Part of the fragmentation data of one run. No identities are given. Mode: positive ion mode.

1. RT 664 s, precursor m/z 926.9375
Tall (above 33% of base peak) | 226.9507 / 494.5665
Medium (8-33%) | 146.1183 / 158.9612 / 200.9514 / 300.1272 / 301.1728 / 430.9019 / 438.2217 / 438.5050 / 495.5696 / 496.5703 / 522.2988 / 522.6082 / 525.8479 / 545.8131 / 566.8845 / 598.8525 / 624.6494 / 667.8754 / 670.6762 / 689.5419 / 694.8355 / 844.3037 / 869.8517 / 878.5428 / 923.0200 / 924.6627

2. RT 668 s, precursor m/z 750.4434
Tall (above 33% of base peak) | 709.5527 / 710.5563 / 711.5534
Medium (8-33%) | 712.5516
Short (below 8%) | 227.0064 / 693.5158 / 695.5261 / 713.5603

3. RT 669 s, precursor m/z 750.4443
Tall (above 33% of base peak) | 709.7247 / 710.7278 / 711.7245
Medium (8-33%) | 712.7294
Short (below 8%) | 159.0413 / 693.6840 / 694.6853 / 695.6762 / 696.6967 / 713.7300

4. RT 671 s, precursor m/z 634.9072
Tall (above 33% of base peak) | 159.0390 / 227.0608 / 363.1007 / 431.1233
Medium (8-33%) | 121.0348 / 135.1211 / 188.1925 / 229.0718 / 243.2914 / 254.1691 / 287.8274 / 293.2905 / 357.2811 / 363.2016 / 365.1162 / 373.3477 / 432.1253 / 433.1324 / 445.1115 / 497.5305 / 499.1396 / 500.1347 / 533.7875 / 565.3826 / 567.9557 / 631.6281 / 631.8156 / 633.0247

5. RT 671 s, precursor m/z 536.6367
Tall (above 33% of base peak) | 141.0246 / 214.1839 / 227.0610 / 227.0953 / 229.9088 / 233.2684 / 248.1217 / 266.0893 / 294.9257 / 452.7329 / 454.9891 / 465.4479 / 481.4863 / 482.7539 / 490.0417 / 492.7812 / 493.7915 / 494.7859 / 499.5112 / 520.8390 / 521.7466 / 533.5846 / 533.6136 / 533.7185 / 533.8059 / 534.1049 / 534.6000 / 534.7077

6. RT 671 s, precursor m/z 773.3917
Tall (above 33% of base peak) | 227.0617 / 431.1208 / 499.1414
Medium (8-33%) | 150.0264 / 159.0461 / 160.0463 / 228.0645 / 287.3008 / 296.0275 / 363.1034 / 402.4332 / 434.9770 / 439.1511 / 448.1700 / 466.7022 / 473.2976 / 494.8083 / 500.1510 / 522.8489 / 568.1577 / 580.5203 / 635.1901 / 703.2068 / 704.2126 / 705.3915 / 717.4814 / 725.3464 / 771.8555

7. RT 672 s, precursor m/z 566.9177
Tall (above 33% of base peak) | 159.0396 / 227.0620 / 363.1025 / 431.1202
Medium (8-33%) | 135.0746 / 228.0620 / 229.0582 / 267.1747 / 277.2805 / 295.0811 / 344.1514 / 364.1073 / 365.1196 / 371.1465 / 407.6730 / 438.7294 / 455.5407 / 491.4566 / 513.5018 / 530.7725 / 547.6223 / 547.8179 / 564.4310 / 564.8870
Short (below 8%) | 297.1620 / 371.3307 / 435.0969 / 506.7928

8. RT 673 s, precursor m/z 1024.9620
Tall (above 33% of base peak) | 227.0590 / 494.8053 / 495.8036
Medium (8-33%) | 159.0403 / 243.0459 / 363.0989 / 417.0836 / 431.1179 / 481.0141 / 496.8178 / 499.1475 / 514.4826 / 522.8470 / 527.0110 / 548.4285 / 819.9255 / 925.2826 / 965.7467
Short (below 8%) | 293.0992 / 295.0758 / 353.0795 / 497.0994 / 553.6012 / 656.2368 / 717.2726 / 788.2207 / 865.3987 / 923.9448

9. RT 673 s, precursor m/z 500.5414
Tall (above 33% of base peak) | 227.0613
Medium (8-33%) | 159.0400 / 184.9759 / 321.0168 / 363.1001 / 389.0365 / 496.7930 / 497.8137
Short (below 8%) | 91.0198 / 159.0679 / 173.8370 / 185.0054 / 185.9814 / 228.0553 / 229.0702 / 257.2534 / 266.0826 / 295.0724 / 297.0075 / 432.1165 / 456.5567 / 464.6869 / 467.5234 / 497.5266 / 498.0452 / 498.4806 / 498.5251 / 498.8321

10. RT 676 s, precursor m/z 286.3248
Tall (above 33% of base peak) | 184.9840 / 217.2096 / 284.3226

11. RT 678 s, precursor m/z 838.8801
Tall (above 33% of base peak) | 227.0617 / 567.1655
Medium (8-33%) | 135.1465 / 158.1955 / 159.0414 / 165.0893 / 173.1646 / 228.0685 / 243.2571 / 277.2774 / 295.0802 / 363.1021 / 402.1376 / 431.1164 / 499.1439 / 543.0809 / 551.6362 / 612.7813 / 635.1863 / 636.1937 / 672.7189 / 703.2025 / 710.0461 / 836.0446
Short (below 8%) | 110.1274 / 265.3008 / 362.1551 / 757.3716

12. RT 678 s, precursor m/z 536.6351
Tall (above 33% of base peak) | 201.0513 / 253.0056 / 269.0928 / 276.9261 / 279.2831 / 294.2081 / 308.9580 / 329.3398 / 335.3493 / 441.5236 / 449.0046 / 453.9958 / 456.5188 / 488.0164 / 493.7943 / 494.7625 / 495.7336 / 520.8177 / 520.8452 / 522.8655 / 526.5225 / 531.9446 / 532.6335 / 533.5765 / 533.6199 / 534.1093 / 534.5870 / 534.8275

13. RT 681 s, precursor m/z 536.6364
Tall (above 33% of base peak) | 130.0243 / 186.2328 / 227.0078 / 238.1840 / 242.3060 / 243.9940 / 288.2818 / 292.1609 / 331.0546 / 337.0036 / 349.2722 / 371.2482 / 447.7716 / 453.8979 / 454.9136 / 455.8906 / 462.7114 / 464.1125 / 469.4395 / 489.9353 / 492.6836 / 493.6868 / 516.5557 / 518.6841 / 520.7112 / 533.3971 / 534.7111 / 534.7260

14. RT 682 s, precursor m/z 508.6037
Tall (above 33% of base peak) | 200.1999 / 227.0672 / 243.0461 / 257.2280 / 303.3780 / 307.0435 / 352.9595 / 358.3052 / 363.0961 / 371.3449 / 383.3410 / 396.0294 / 439.4597 / 463.3494 / 466.7196 / 492.7848 / 494.7768 / 500.5855 / 505.6668 / 506.7775 / 506.8167
Medium (8-33%) | 505.7702

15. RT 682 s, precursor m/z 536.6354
Tall (above 33% of base peak) | 130.0533 / 159.0404 / 177.1917 / 201.0486 / 217.0044 / 217.0337 / 219.0502 / 227.0611 / 285.9527 / 301.2874 / 318.9360 / 402.1416 / 441.5153 / 481.4905 / 482.7493 / 494.7675 / 511.0347 / 515.4904 / 519.7749 / 520.8303 / 533.6862 / 533.8088 / 534.0909 / 534.6022 / 534.8194 / 534.8536 / 535.0804

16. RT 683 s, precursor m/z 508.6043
Tall (above 33% of base peak) | 102.1389 / 122.9100 / 144.1384 / 188.1241 / 227.0579 / 307.0486 / 307.7939 / 371.3490 / 385.3586 / 393.1072 / 437.4474 / 438.4670 / 439.3508 / 467.7217 / 469.2340 / 471.3537 / 492.7842 / 506.5399
Medium (8-33%) | 177.2049 / 272.1239 / 379.3642 / 408.6707 / 490.0458 / 493.7809

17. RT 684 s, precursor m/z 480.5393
Tall (above 33% of base peak) | 227.0663 / 233.2287 / 271.2511 / 297.2342 / 343.2917 / 371.3404 / 411.3431 / 413.4654 / 441.5235 / 461.4829 / 463.7201 / 477.5523 / 478.7290

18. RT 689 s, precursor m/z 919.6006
Tall (above 33% of base peak) | 158.9629 / 226.9508 / 243.9400 / 379.2428 / 402.3822 / 430.9127 / 438.4969 / 476.2527 / 491.2543 / 505.2657 / 515.2333 / 518.2256 / 519.2463 / 521.2169 / 534.2567 / 536.2502 / 551.2626 / 552.2628 / 563.2672 / 578.2878 / 591.2570 / 593.2389 / 651.2736 / 719.3403 / 830.5635 / 853.7096 / 917.5602 / 917.6052

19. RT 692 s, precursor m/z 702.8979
Tall (above 33% of base peak) | 226.9537 / 430.9153
Medium (8-33%) | 158.9644 / 273.1761 / 294.9398 / 362.9289 / 494.5602 / 498.9052 / 566.8887 / 634.8773 / 698.4926 / 698.9896 / 699.4902 / 699.9818 / 700.4974
Short (below 8%) | 146.1116 / 157.9945 / 218.9243 / 219.0922 / 265.9629 / 270.9734 / 363.9295 / 431.9257 / 499.8906 / 584.1309 / 666.4280 / 669.4575 / 700.7311

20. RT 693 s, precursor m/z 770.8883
Tall (above 33% of base peak) | 158.9628 / 226.9527 / 362.9268 / 430.9154 / 498.9001
Medium (8-33%) | 128.9060 / 205.9877 / 284.9172 / 289.1047 / 294.9359 / 336.9316 / 357.3345 / 417.0089 / 441.2857 / 494.5677 / 499.9009 / 504.8236 / 566.8871 / 567.1259 / 567.8877 / 568.9028 / 602.3701 / 634.8764 / 698.9872 / 699.4556 / 700.5034 / 702.8604 / 767.8983

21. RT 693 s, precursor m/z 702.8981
Tall (above 33% of base peak) | 158.9635 / 226.9522 / 362.9256 / 430.9159 / 498.8983 / 698.9885 / 699.4866
Medium (8-33%) | 162.9912 / 206.2248 / 225.2202 / 294.9415 / 295.9429 / 320.8572 / 464.9138 / 566.8925 / 698.1982 / 698.4819 / 699.6398 / 699.9954 / 700.4470 / 701.3923
Short (below 8%) | 200.9517 / 230.9276 / 299.0804 / 495.5800 / 669.4624 / 670.4712 / 678.7158

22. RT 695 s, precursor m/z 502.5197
Tall (above 33% of base peak) | 226.9500 / 437.2356 / 500.5165
Medium (8-33%) | 153.0059 / 186.8861 / 227.9530 / 228.9518 / 282.2725 / 296.9954 / 299.1317 / 301.1676 / 320.8626 / 333.2154 / 363.1208 / 363.9207 / 369.8873 / 431.9784 / 433.9661 / 434.8994 / 437.0936 / 438.2448 / 439.1347 / 456.8298 / 466.3175 / 468.3396 / 485.4100 / 499.2972 / 500.2323

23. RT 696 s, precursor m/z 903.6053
Tall (above 33% of base peak) | 226.9513 / 430.9214
Medium (8-33%) | 158.9674 / 159.1217 / 216.9213 / 221.0786 / 252.8757 / 294.9460 / 362.9270 / 363.9252 / 499.9030 / 561.8259 / 577.2951 / 634.8770 / 702.8633 / 769.2161 / 770.8544 / 838.8366 / 845.5884
Short (below 8%) | 227.9512 / 301.1384 / 362.9653 / 437.3974 / 439.5102 / 522.6133 / 547.2764 / 600.8006 / 885.5209

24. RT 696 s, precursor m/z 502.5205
Tall (above 33% of base peak) | 226.9511 / 500.5220
Medium (8-33%) | 57.0465 / 146.1159 / 156.0362 / 158.9650 / 184.8892 / 216.2140 / 227.9529 / 228.0750 / 228.9519 / 265.9644 / 270.9822 / 301.1657 / 304.9108 / 311.2684 / 320.8645 / 361.1776 / 363.9439 / 364.1641 / 388.8573 / 431.9325 / 437.2388 / 439.2428 / 467.2888 / 485.2956 / 488.2419 / 499.5780

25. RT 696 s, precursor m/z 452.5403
Tall (above 33% of base peak) | 158.9660 / 160.9797 / 187.0411 / 199.0543 / 226.2513 / 228.2640 / 242.2868 / 252.8863 / 253.2472 / 254.2848 / 281.7943 / 336.9236 / 362.8626 / 372.1833 / 384.8012 / 385.2307 / 413.2532 / 419.2422 / 449.2512 / 450.2430 / 450.8767 / 450.9993

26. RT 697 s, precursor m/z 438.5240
Tall (above 33% of base peak) | 113.1310 / 132.9890 / 149.0315 / 158.9605 / 242.2868 / 259.1274 / 279.1712 / 282.3105 / 303.0856 / 309.3508 / 339.8671 / 370.2852 / 371.1638 / 372.1560 / 373.2860 / 380.3635 / 436.7812

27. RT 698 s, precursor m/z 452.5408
Tall (above 33% of base peak) | 56.9443 / 158.9607 / 180.1058 / 187.8091 / 193.0850 / 216.9254 / 239.8453 / 242.2880 / 254.2740 / 256.2964 / 257.3010 / 268.7912 / 278.1011 / 282.3195 / 284.1843 / 294.9362 / 295.9350 / 302.7284 / 329.6892 / 337.8333 / 382.2944 / 385.1761 / 388.8440 / 390.2266 / 392.2342 / 444.3497

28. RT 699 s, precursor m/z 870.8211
Tall (above 33% of base peak) | 226.9517
Medium (8-33%) | 72.0360 / 158.9667 / 236.1273 / 262.0667 / 270.9687 / 284.8456 / 308.2277 / 310.3136 / 330.9334 / 339.1148 / 353.0947 / 362.9200 / 430.9115 / 476.4010 / 498.8989 / 522.6022 / 566.8846 / 613.4377 / 613.4772 / 634.8824 / 702.8733 / 705.3340 / 735.0707 / 737.1982 / 867.5306 / 867.7880 / 868.6178

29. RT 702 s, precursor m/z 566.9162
Tall (above 33% of base peak) | 159.0019 / 227.0060 / 363.0140 / 431.0174
Medium (8-33%) | 295.0118 / 364.0186 / 564.6403 / 564.7444
Short (below 8%) | 124.1125 / 170.1956 / 228.0154 / 251.1844 / 296.0108 / 315.3077 / 370.3560 / 374.9630 / 383.3109 / 469.4361 / 492.5349 / 502.6133 / 520.7085 / 531.9312 / 533.9759 / 553.5525 / 563.4682 / 563.9077 / 564.9905 / 565.3975

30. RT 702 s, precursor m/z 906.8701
Tall (above 33% of base peak) | 227.0056
Medium (8-33%) | 159.0014 / 363.0108 / 431.0209 / 476.3959 / 489.0030 / 499.0190 / 515.3435 / 516.3758 / 567.0158 / 635.0302 / 637.0430 / 676.7289 / 703.0280 / 737.6890 / 771.0330 / 772.0271 / 791.8521 / 792.8382 / 825.7316 / 852.8817 / 885.7612 / 886.7498 / 887.7591 / 902.5994 / 903.7737 / 904.7769
Short (below 8%) | 461.3407

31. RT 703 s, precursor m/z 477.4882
Tall (above 33% of base peak) | 90.9961 / 102.1181 / 159.0098 / 227.0049 / 228.2883 / 235.1920 / 261.1906 / 266.8406 / 298.2891 / 307.8629 / 309.1039 / 315.2264 / 339.2418 / 346.9359 / 351.0074 / 432.3561 / 448.5507 / 454.2512 / 474.4316 / 474.4991 / 474.5533 / 475.3927 / 475.4444 / 477.4913

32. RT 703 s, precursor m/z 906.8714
Tall (above 33% of base peak) | 227.0611 / 363.1018 / 885.9879 / 904.0042 / 905.0026
Medium (8-33%) | 159.0413 / 243.0559 / 295.0782 / 431.1240 / 459.5061 / 499.1406 / 507.6751 / 517.4819 / 522.8757 / 523.8473 / 567.1666 / 625.5900 / 635.1827 / 703.1953 / 771.1725 / 771.2242 / 805.2366 / 825.9352 / 826.9319 / 853.0751 / 886.9810 / 887.9943 / 904.2827

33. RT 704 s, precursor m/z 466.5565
Tall (above 33% of base peak) | 205.0970 / 227.0573 / 268.7200 / 284.9778 / 337.3214 / 352.9677 / 366.3273 / 447.3283 / 453.4921 / 460.5009 / 463.5045 / 463.6503 / 464.0061
Medium (8-33%) | 464.7545

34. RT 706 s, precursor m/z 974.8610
Tall (above 33% of base peak) | 227.0618 / 363.1021 / 431.1240 / 494.8082 / 495.8044
Medium (8-33%) | 160.0413 / 209.0038 / 244.0653 / 297.1385 / 321.0301 / 334.2133 / 373.8866 / 429.9682 / 496.8137 / 499.1527 / 508.8280 / 554.5018 / 567.1621 / 573.6299 / 603.7612 / 635.1795 / 702.6665 / 703.2097 / 771.2196 / 839.2432 / 907.2534 / 946.1519 / 972.3604

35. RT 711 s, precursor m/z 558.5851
Tall (above 33% of base peak) | 159.0442 / 173.1580 / 187.1289 / 214.2567 / 219.0197 / 227.0619 / 237.2222 / 252.9961 / 290.1149 / 299.0594 / 305.3054 / 353.0942 / 355.0570 / 363.0942 / 393.3876 / 420.9878 / 445.3928 / 490.1693 / 502.7327 / 516.6753 / 516.7707 / 517.7709 / 525.5729 / 526.5956 / 532.8036 / 555.8522 / 556.6879 / 556.8073

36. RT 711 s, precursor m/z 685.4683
Tall (above 33% of base peak) | 227.0598 / 522.8404 / 683.7615 / 683.8273
Medium (8-33%) | 130.0442 / 136.1620 / 159.0434 / 183.1932 / 217.0309 / 218.2054 / 252.9961 / 272.3144 / 315.3237 / 317.2992 / 429.2993 / 450.4062 / 489.5349 / 523.8654 / 530.3023 / 535.8958 / 546.7752 / 567.1512 / 617.8359 / 618.1279 / 633.3451 / 652.2048 / 678.3897 / 682.3255

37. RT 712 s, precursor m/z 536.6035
Tall (above 33% of base peak) | 114.1472 / 159.0389 / 161.1183 / 219.0148 / 227.0712 / 240.7889 / 264.2578 / 334.0383 / 421.0081 / 455.5453 / 464.7302 / 469.2168 / 473.0364 / 492.7834 / 500.5988 / 519.8293 / 520.7874 / 520.8271 / 520.8737 / 521.8445 / 533.6160 / 533.7330 / 534.0848 / 534.4406 / 534.5222 / 534.5955 / 534.8178

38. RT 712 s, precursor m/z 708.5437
Tall (above 33% of base peak) | 439.4149 / 495.5081 / 496.5037 / 663.7764
Medium (8-33%) | 135.1187 / 138.8722 / 173.1658 / 227.0604 / 243.0321 / 244.0526 / 307.2573 / 343.2253 / 363.3646 / 371.3373 / 432.1085 / 433.1254 / 437.3548 / 497.5033 / 499.1478 / 551.5931 / 552.5934 / 607.6838 / 664.7831 / 665.7841 / 705.8185 / 706.0839 / 706.8613 / 706.9888

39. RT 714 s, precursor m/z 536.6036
Tall (above 33% of base peak) | 154.9400 / 227.0601 / 230.2226 / 269.8626 / 301.7884 / 312.9842 / 318.9322 / 371.3451 / 379.0113 / 428.5240 / 449.2913 / 453.9943 / 456.1528 / 473.5602 / 494.5064 / 494.7623 / 505.1070 / 516.9509 / 533.5898 / 533.8160 / 534.5718 / 534.7181 / 534.8340 / 534.9144 / 536.6007

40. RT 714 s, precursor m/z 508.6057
Tall (above 33% of base peak) | 201.0510 / 222.0655 / 227.0552 / 312.1642 / 314.9524 / 360.9815 / 363.0873 / 369.3310 / 370.1693 / 371.3532 / 437.4378 / 439.3509 / 443.2232 / 465.4769 / 467.7387 / 492.7740 / 494.8340 / 505.5277 / 505.5798 / 506.5621 / 506.6069 / 506.7765 / 506.8088
Medium (8-33%) | 441.5170 / 505.7594

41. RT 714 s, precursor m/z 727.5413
Tall (above 33% of base peak) | 685.7657 / 686.7702
Medium (8-33%) | 687.7731

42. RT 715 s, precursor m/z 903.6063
Tall (above 33% of base peak) | 227.0607 / 460.4492 / 492.4904 / 519.4928 / 520.4968 / 521.5001 / 606.5753
Medium (8-33%) | 431.1248 / 459.4323 / 461.4478 / 488.4928 / 493.4953 / 505.4654 / 515.4943 / 533.5103 / 547.5300 / 548.5362 / 549.5483 / 575.5411 / 593.5606 / 607.5766 / 635.5937 / 826.9369 / 885.9813 / 886.9870 / 887.9901
Short (below 8%) | 703.2159 / 704.6917

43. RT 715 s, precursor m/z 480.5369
Tall (above 33% of base peak) | 95.1314 / 107.0202 / 254.2546 / 339.3088 / 395.3204 / 415.8285 / 433.4211 / 437.1798 / 439.3635 / 441.5045 / 477.6976 / 477.7299 / 478.4652 / 478.5594 / 478.7332 / 478.8054

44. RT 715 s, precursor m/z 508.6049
Tall (above 33% of base peak) | 188.1487 / 204.0089 / 227.0591 / 235.2394 / 280.6887 / 307.0399 / 344.2697 / 369.4306 / 371.3490 / 372.3418 / 391.8530 / 422.4388 / 437.4544 / 438.7253 / 441.4690 / 442.3562 / 454.0126 / 455.0736 / 464.7643 / 466.7127 / 474.5268 / 477.0278 / 480.7262 / 505.5672 / 506.0650 / 506.7655 / 506.8084

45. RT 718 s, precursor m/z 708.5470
Tall (above 33% of base peak) | 495.3849 / 551.4608 / 663.6125 / 664.6155
Medium (8-33%) | 439.3103 / 496.3897 / 552.4643 / 607.5385 / 608.5387 / 665.6201
Short (below 8%) | 227.0063 / 440.3149 / 441.3150 / 497.3911 / 498.3889 / 553.4700 / 609.5358 / 666.6227

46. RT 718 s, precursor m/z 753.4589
Tall (above 33% of base peak) | 685.5999 / 686.6010
Medium (8-33%) | 227.0033 / 431.0179 / 687.6110 / 709.5563 / 711.1423
Short (below 8%) | 95.0910 / 121.0930 / 159.0065 / 200.9997 / 320.9271 / 363.0263 / 370.0493 / 415.8823 / 436.0636 / 437.4488 / 448.0108 / 520.0984 / 567.0168 / 623.7610 / 680.3784 / 685.8094 / 686.4872 / 689.7870 / 749.7288 / 750.7021 / 751.6596

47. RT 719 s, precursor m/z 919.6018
Tall (above 33% of base peak) | 591.5469 / 677.6199
Medium (8-33%) | 227.0594 / 255.2390 / 257.2219 / 257.2688 / 258.2296 / 259.2035 / 261.2564 / 363.0998 / 431.1173 / 459.4343 / 460.4332 / 477.4903 / 503.4878 / 504.4861 / 505.4689 / 513.4857 / 531.4911 / 536.4752 / 542.4921 / 545.5147 / 559.5052 / 592.5445 / 659.6089 / 678.6208 / 685.7592 / 857.1616

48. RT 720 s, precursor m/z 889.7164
Tall (above 33% of base peak) | 159.0024 / 227.0063 / 661.6235 / 662.6271 / 787.7582
Medium (8-33%) | 181.0886 / 207.1500 / 225.1936 / 277.2037 / 313.3454 / 363.0171 / 387.3036 / 389.3193 / 491.4483 / 501.4757 / 502.4887 / 532.5040 / 560.5060 / 561.5045 / 562.5104 / 573.5221 / 587.5897 / 645.6125 / 659.6418 / 685.6266 / 769.7446 / 788.7612 / 789.7696

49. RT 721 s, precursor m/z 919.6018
Tall (above 33% of base peak) | 531.3684 / 591.4005
Medium (8-33%) | 148.1262 / 227.0073 / 247.1063 / 257.1635 / 259.1421 / 259.1725 / 261.1879 / 376.0388 / 452.3438 / 476.3685 / 477.3731 / 495.3878 / 503.3679 / 535.3820 / 536.3811 / 559.3651 / 563.3856 / 592.4096 / 593.4111 / 659.4478 / 660.4507 / 677.4562 / 678.4595 / 685.5928 / 753.7418 / 855.9485

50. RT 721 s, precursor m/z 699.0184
Tall (above 33% of base peak) | 227.0056
Medium (8-33%) | 159.0035 / 228.0173 / 311.3626 / 325.0049 / 363.0122 / 431.0184 / 432.0230 / 552.4680 / 567.0286 / 635.0245
Short (below 8%) | 102.0800 / 225.2682 / 242.9997 / 261.9437 / 264.2035 / 295.0125 / 303.2734 / 312.3807 / 448.0235 / 449.3684 / 454.0217 / 495.3833 / 600.9963 / 615.4771 / 621.5310 / 669.6583 / 696.8073

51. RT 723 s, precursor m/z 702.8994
Tall (above 33% of base peak) | 158.9647 / 226.9523 / 430.9133 / 495.2654 / 663.4535
Medium (8-33%) | 160.9723 / 227.9701 / 294.9574 / 362.9265 / 401.9421 / 431.9206 / 498.9018 / 551.3255 / 566.8929 / 634.8596 / 670.4602 / 698.9904 / 699.4903 / 700.7977
Short (below 8%) | 113.0973 / 120.9128 / 265.9640 / 294.9331 / 364.9245 / 439.2055 / 634.8959 / 699.5640 / 700.5428

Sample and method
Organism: Cyanobacteria
MS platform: maXis
Preparation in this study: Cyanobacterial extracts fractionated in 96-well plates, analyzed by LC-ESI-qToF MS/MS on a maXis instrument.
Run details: method: LC-ESI-qToF MS/MS, maXis
Title: Cyanobacteria
